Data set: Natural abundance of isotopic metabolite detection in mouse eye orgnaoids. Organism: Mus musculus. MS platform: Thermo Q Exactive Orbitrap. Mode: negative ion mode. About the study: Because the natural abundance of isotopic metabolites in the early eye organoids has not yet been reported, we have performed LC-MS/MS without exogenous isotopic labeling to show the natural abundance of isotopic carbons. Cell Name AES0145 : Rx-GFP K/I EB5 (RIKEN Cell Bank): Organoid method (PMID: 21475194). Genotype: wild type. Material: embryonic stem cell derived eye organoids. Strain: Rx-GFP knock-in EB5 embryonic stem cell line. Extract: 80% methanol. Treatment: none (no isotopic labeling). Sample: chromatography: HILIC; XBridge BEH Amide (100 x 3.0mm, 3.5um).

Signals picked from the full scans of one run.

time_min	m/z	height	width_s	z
18.39	87.021	4.3e4	23	-
18.39	148.052	4.3e4	59	-
18.39	159.103	3.7e4	120	-
18.39	186.114	3.5e4	103	-
18.39	299.002	3.5e4	33	-
18.39	88.128	3.4e4	20	-
18.42	74.025	7.0e5	41	-
18.42	83.025	1.6e5	105	-
18.42	68.014	1.5e5	79	-
18.42	108.057	3.9e4	74	-
18.42	157.099	3.4e4	123	-
18.45	89.003	6.0e5	21	-
18.45	116.972	4.8e5	49	-
18.45	61.020	4.7e5	20	-
18.45	89.044	2.9e5	11	-
18.45	118.969	1.4e5	23	-
18.45	187.002	9.3e4	7	-
18.45	116.038	6.2e4	16	-
18.48	89.034	3.1e5	13	-
18.48	90.031	8.2e4	21	-
18.48	130.104	3.6e4	48	-
18.50	89.015	1.5e5	8	-
18.50	170.102	6.1e4	20	-
18.50	82.030	5.6e4	67	-
18.50	99.047	4.9e4	48	-
18.50	103.023	4.5e4	105	-
18.50	91.942	4.3e4	36	-
18.53	89.113	4.7e5	8	-
18.53	116.106	5.5e4	16	-
18.53	88.019	3.9e4	52	-
18.56	149.065	7.0e4	305	-
18.56	87.021	3.8e4	28	-
18.59	116.045	3.9e4	16	-
18.61	173.082	3.7e4	21	-
18.69	90.019	4.5e5	213	-
18.69	130.051	2.0e5	15	-
18.69	75.009	1.5e5	23	-
18.69	123.048	8.7e4	49	-
18.69	116.038	5.5e4	25	-
18.69	137.083	3.8e4	69	-
18.69	105.009	3.5e4	28	-
18.69	125.044	3.4e4	66	-
18.69	92.045	3.4e4	16	-
18.72	130.083	1.6e5	26	-
18.72	127.040	4.2e4	20	-
18.72	115.940	3.5e4	38	-
18.75	89.034	2.2e5	11	-
18.75	105.034	6.5e4	111	-
18.75	326.111	3.3e4	36	-
18.78	87.021	5.6e4	15	-
18.78	88.063	5.5e4	92	-
18.78	88.980	5.1e4	59	-
18.78	129.933	3.4e4	8	-
18.80	89.047	7.1e5	10	-
18.80	89.044	2.9e5	11	-
18.80	89.016	2.4e5	15	-
18.80	130.083	1.7e5	36	-
18.80	92.059	9.2e4	33	-
18.80	416.022	5.6e4	71	-
18.80	112.023	5.0e4	30	-
18.80	94.030	4.8e4	93	-
18.80	87.028	3.9e4	18	-
18.80	251.981	3.7e4	26	-
18.83	76.040	5.8e5	8	-
18.83	89.034	2.2e5	31	-
18.83	116.068	1.1e5	21	-
18.83	185.082	3.9e4	57	-
18.83	219.098	3.8e4	126	-
18.83	188.113	3.4e4	11	-
18.83	164.029	3.4e4	95	-
18.86	92.012	8.6e4	10	-
18.86	88.005	3.8e4	51	-
18.86	75.028	3.4e4	62	-
18.89	89.002	6.6e5	15	-
18.89	89.048	6.5e5	7	-
18.89	130.051	1.9e5	15	-
18.89	129.930	4.5e4	43	-
18.89	121.033	3.7e4	57	-
18.91	116.063	1.5e5	8	-
18.91	99.047	5.8e4	44	-
18.91	143.071	5.2e4	74	-
18.91	171.078	4.6e4	16	-
18.91	328.059	3.8e4	13	-
18.91	147.045	3.4e4	62	-
18.94	117.068	5.3e4	38	-
18.94	365.032	4.7e4	31	-
18.94	176.072	3.5e4	52	-
18.97	130.083	1.1e5	13	-
18.97	149.061	3.9e4	225	-
18.97	223.050	3.7e4	70	-
18.97	169.098	3.5e4	64	-
19.00	89.047	7.1e5	11	-
19.00	89.003	5.2e5	8	-
19.00	92.059	9.4e4	18	-
19.02	89.113	5.2e5	31	-
19.02	122.025	1.5e5	233	-
19.02	88.938	1.4e5	11	-
19.02	146.082	4.1e4	15	-
19.05	173.105	3.8e5	23	-
19.05	284.030	3.6e4	34	-
19.05	150.056	3.4e4	48	-
19.05	184.099	3.4e4	34	-
19.08	101.061	4.1e4	34	-
19.08	112.986	3.7e4	57	-
19.10	61.988	4.3e5	56	-
19.10	132.076	4.9e4	21	-
19.10	131.017	3.6e4	48	-
19.13	116.045	3.7e4	57	-
19.16	144.067	1.9e5	419	1
19.16	116.067	1.1e5	38	-
19.21	89.016	1.8e5	28	-
19.21	116.063	1.5e5	16	-
19.21	94.926	1.1e5	8	-
19.21	166.062	7.5e4	59	-
19.21	115.076	4.2e4	20	-
19.24	130.051	2.0e5	18	-
19.24	154.947	1.7e5	67	-
19.24	116.068	9.3e4	30	-
19.24	295.025	9.1e4	71	-
19.24	103.060	4.0e4	43	-
19.27	61.020	4.3e5	8	-
19.27	89.034	1.8e5	11	-
19.27	198.991	6.7e4	66	-
19.30	89.001	1.6e5	11	-
19.30	117.030	3.4e4	15	-
19.32	89.002	6.7e5	16	-
19.35	293.028	2.0e5	71	-
19.35	99.048	6.6e4	11	-
19.35	164.035	3.6e4	20	-
19.35	253.217	3.4e4	36	-
19.38	119.035	7.7e5	110	-
19.38	61.020	4.4e5	11	-
19.38	130.051	1.8e5	25	-
19.38	130.082	1.5e5	48	-
19.38	114.020	8.8e4	113	-
19.38	85.030	6.7e4	90	-
19.40	76.040	7.6e5	43	-
19.40	61.988	6.2e5	26	-
19.40	89.034	2.7e5	23	-
19.40	131.084	7.6e4	62	-
19.40	119.082	3.8e4	16	-
19.40	120.017	3.7e4	20	-
19.40	210.108	3.4e4	77	-
19.43	89.047	7.0e5	23	-
19.43	88.019	3.7e4	10	-
19.49	90.048	2.5e5	67	-
19.49	155.046	3.4e4	16	-
19.51	187.010	3.5e4	44	-
19.54	117.068	5.0e4	25	-
19.54	143.073	3.4e4	21	-
19.57	92.011	1.0e5	15	-
19.60	89.002	7.6e5	15	1
19.60	89.113	4.8e5	28	-
19.60	131.084	7.1e4	15	-
19.60	116.038	6.0e4	56	-
19.60	132.076	4.7e4	28	-
19.60	130.095	4.1e4	92	-
19.62	154.947	2.0e5	43	-
19.62	116.067	1.1e5	33	-
19.62	130.128	4.8e4	7	-
19.65	89.044	3.3e5	20	-
19.65	108.902	3.9e4	20	-
19.65	285.026	3.4e4	28	-
19.68	270.047	3.5e4	76	-
19.71	299.003	5.7e4	58	-
19.73	89.047	7.3e5	8	1
19.73	94.981	4.5e5	25	-
19.73	60.993	5.9e4	26	-
19.73	115.004	3.7e4	26	-
19.76	135.971	1.4e5	69	-
19.76	275.018	3.9e4	46	-
19.79	257.015	9.6e4	67	-
19.79	131.084	6.1e4	10	-
19.79	278.000	5.9e4	28	-
19.79	101.061	4.5e4	31	-
19.79	116.045	4.1e4	31	-
19.79	114.059	3.8e4	10	-
19.82	132.868	2.0e5	28	-
19.82	130.051	1.7e5	12	-
19.82	134.865	1.3e5	28	-
19.82	256.961	9.7e4	43	-
19.82	235.953	4.8e4	41	-
19.82	234.921	4.5e4	51	-
19.82	114.060	3.6e4	10	-
19.82	232.037	3.5e4	18	-
19.84	89.003	4.6e5	8	-
19.84	232.924	3.9e5	62	-
19.84	232.979	3.1e5	67	-
19.84	221.053	1.2e5	143	-
19.84	123.902	9.7e4	48	-
19.84	310.902	9.5e4	18	-
19.84	251.981	8.0e4	36	-
19.84	136.863	5.6e4	31	-
19.84	223.050	4.9e4	46	-
19.84	334.939	4.8e4	44	-
19.84	330.956	4.7e4	98	-
19.84	143.021	4.2e4	20	-
19.84	171.078	4.1e4	12	-
19.84	320.048	3.7e4	41	-
19.84	168.094	3.6e4	28	-
